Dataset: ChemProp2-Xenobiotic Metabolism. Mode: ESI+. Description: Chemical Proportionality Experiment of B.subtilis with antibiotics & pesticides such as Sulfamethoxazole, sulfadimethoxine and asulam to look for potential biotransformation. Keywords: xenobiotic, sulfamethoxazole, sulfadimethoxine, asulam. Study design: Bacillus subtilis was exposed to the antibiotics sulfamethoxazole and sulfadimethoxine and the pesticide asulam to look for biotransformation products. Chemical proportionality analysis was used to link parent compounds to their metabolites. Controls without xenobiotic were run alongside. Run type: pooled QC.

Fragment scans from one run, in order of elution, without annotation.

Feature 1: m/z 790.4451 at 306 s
693.4727:162 569.6526:45 354.1826:47 352.1829:183 350.1885:71 241.1210:81 207.1413:50 205.1442:103 185.1601:108 183.1623:114 147.1863:47 134.0520:209 132.0552:525 75.1002:79 74.0970:999

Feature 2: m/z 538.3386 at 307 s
452.5088:43 385.2923:999 384.8918:39 219.9033:118 199.8537:42 136.1170:40 74.0971:262 51.9986:32

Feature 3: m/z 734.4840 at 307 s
185.1593:480 184.1658:31 183.1624:484 147.1857:127 74.0971:999

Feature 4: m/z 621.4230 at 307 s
185.1593:129 183.1623:534 147.1855:92 74.0970:999

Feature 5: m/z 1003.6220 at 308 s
405.2901:42 403.2906:277 401.2943:272 292.2269:34 185.1594:285 183.1624:999 147.1858:148 74.0971:647

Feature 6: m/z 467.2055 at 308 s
467.2052:999 355.0797:746 311.0898:435 303.3310:44 242.9550:357 198.9864:30 198.9649:863 74.0969:47 62.9825:286 51.9105:27

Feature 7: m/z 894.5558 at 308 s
405.2880:54 403.2911:269 401.2935:159 294.2249:47 292.2279:63 217.8073:49 185.1594:308 183.1624:999 147.1857:188 74.0971:887

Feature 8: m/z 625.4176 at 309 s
185.1594:362 183.1624:244 147.1860:94 74.0971:999

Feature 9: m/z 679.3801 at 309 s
352.1838:87 350.1869:78 303.3335:33 243.1178:58 241.1205:123 205.1444:143 185.1595:56 183.1625:212 147.1860:47 134.0522:183 132.0552:999 96.0788:87 74.0971:605

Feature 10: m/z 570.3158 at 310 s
243.1182:35 205.1440:68 183.1622:111 147.1856:34 134.0524:240 132.0552:999 96.0789:114 74.0971:757

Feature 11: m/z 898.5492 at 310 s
405.2876:181 403.2910:211 303.3505:44 303.3109:42 294.2269:60 292.2277:45 185.1593:699 184.1651:61 183.1624:808 147.1854:160 132.0551:50 75.1003:55 74.0971:999

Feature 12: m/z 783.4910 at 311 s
403.2894:56 401.2950:96 292.2271:71 185.1596:171 183.1625:999 147.1859:155 74.0971:833

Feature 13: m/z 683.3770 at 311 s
447.3703:42 407.2924:43 354.1798:95 352.1840:114 303.3206:159 243.1180:189 241.1202:71 207.1420:141 205.1444:186 185.1600:204 183.1634:205 147.1855:77 134.0522:973 132.0553:999 125.0773:43 96.0786:164 74.0971:955 71.0987:41

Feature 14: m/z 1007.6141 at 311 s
970.3770:56 839.3031:46 719.9099:52 405.2878:233 403.2908:304 401.2906:102 350.3042:56 303.3283:79 294.2252:59 274.1064:63 191.1265:56 185.1598:655 183.1626:893 147.1853:195 100.0471:52 74.0971:999

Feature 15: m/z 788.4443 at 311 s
526.1567:52 464.4115:53 406.2893:77 352.1820:218 350.1852:217 303.3201:94 249.2540:55 241.1212:155 236.8248:64 218.2203:179 218.1936:171 205.1441:152 186.1627:100 185.1591:217 184.1648:109 183.1628:433 147.1853:113 134.0522:149 132.0552:914 80.9485:68 75.0998:55 74.0971:999

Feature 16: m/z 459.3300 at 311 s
459.3293:999 222.8010:19 222.0643:35 132.0553:138 96.0786:21 74.0971:149 51.0355:28

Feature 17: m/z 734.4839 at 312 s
294.2256:32 185.1594:493 183.1624:505 147.1858:122 74.0971:999

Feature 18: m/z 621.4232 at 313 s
185.1594:125 183.1624:497 147.1857:87 74.0971:999

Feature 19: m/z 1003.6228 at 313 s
405.2879:52 403.2917:290 401.2944:245 294.2239:32 292.2261:63 185.1594:261 183.1626:999 147.1861:145 74.0971:632

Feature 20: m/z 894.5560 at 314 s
405.2886:56 403.2910:238 401.2940:162 294.2248:54 292.2283:59 185.1594:332 183.1624:999 147.1857:179 74.0971:854

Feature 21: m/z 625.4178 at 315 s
185.1594:383 183.1625:275 147.1856:86 74.0971:999

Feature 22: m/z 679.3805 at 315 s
352.1848:56 350.1871:64 243.1180:53 241.1213:99 205.1447:120 185.1596:56 183.1626:177 147.1858:35 134.0523:196 132.0553:999 96.0790:95 74.0971:598

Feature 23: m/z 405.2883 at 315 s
185.1590:101 128.8331:49 103.9613:55 77.9007:59 75.1003:67 74.0971:999

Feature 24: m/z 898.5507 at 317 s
407.2839:36 405.2880:256 403.2915:190 401.2936:32 303.3376:49 294.2249:83 217.8436:169 186.1638:37 185.1596:702 184.1652:67 183.1625:809 147.1855:193 132.0552:47 75.1002:34 74.0971:999

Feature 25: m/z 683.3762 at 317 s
354.1838:53 352.1823:105 303.3253:90 278.6962:32 245.1164:44 243.1178:178 241.1195:56 207.1413:156 205.1438:149 185.1597:193 183.1618:216 174.9762:40 147.1855:56 134.0524:875 133.0585:37 132.0553:999 96.0790:166 74.0971:972

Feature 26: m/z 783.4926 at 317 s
403.2903:83 401.2925:107 292.2284:77 218.1055:112 185.1592:167 183.1625:999 147.1861:135 74.0971:949

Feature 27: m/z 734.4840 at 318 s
294.2251:30 185.1594:470 183.1625:492 147.1857:122 74.0971:999

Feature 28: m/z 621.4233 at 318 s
185.1594:128 183.1624:518 147.1857:88 74.0971:999

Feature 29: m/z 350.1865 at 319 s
211.0770:30 132.0552:650 96.0790:212 74.0971:999 57.0705:45

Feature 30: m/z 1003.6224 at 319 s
405.2883:57 403.2914:315 401.2944:256 294.2252:53 292.2279:48 185.1595:267 183.1625:999 147.1857:155 74.0971:627
